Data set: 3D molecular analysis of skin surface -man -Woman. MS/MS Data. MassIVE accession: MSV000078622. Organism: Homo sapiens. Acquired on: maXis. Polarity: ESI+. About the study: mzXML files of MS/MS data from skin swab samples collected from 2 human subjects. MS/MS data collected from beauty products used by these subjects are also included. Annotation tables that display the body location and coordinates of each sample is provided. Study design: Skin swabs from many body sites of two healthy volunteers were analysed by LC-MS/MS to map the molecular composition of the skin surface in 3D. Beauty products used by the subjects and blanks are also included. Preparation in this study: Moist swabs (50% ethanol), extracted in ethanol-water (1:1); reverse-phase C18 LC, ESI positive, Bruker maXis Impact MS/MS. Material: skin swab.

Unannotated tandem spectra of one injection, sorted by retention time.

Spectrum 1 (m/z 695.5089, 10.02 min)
297.0917[30]
313.1896[28]
326.1695[33]
345.1642[28]
404.8849[38]
489.8918[34]
680.6487[33]
693.1828[37]
693.4432[34]
695.4990[100]

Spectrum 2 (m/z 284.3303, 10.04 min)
160.8182[16]
188.9907[9]
204.8640[12]
206.1049[8]
240.2365[14]
241.8555[4]
247.2457[9]
265.2585[7]
282.2268[9]
284.3322[100]

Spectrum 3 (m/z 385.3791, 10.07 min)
156.1366[11]
290.8069[12]
323.3149[15]
324.3253[100]
325.3338[36]
354.8182[13]
370.1861[12]
383.3596[12]
383.4122[12]
385.3778[87]

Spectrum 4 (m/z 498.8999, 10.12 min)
149.1783[20]
158.9732[22]
223.0238[22]
226.9534[100]
291.9787[25]
362.9208[38]
366.0049[22]
430.9074[39]
496.3174[22]
497.2534[20]

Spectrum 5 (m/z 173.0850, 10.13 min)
99.6053[2]
152.3203[3]
173.0824[100]
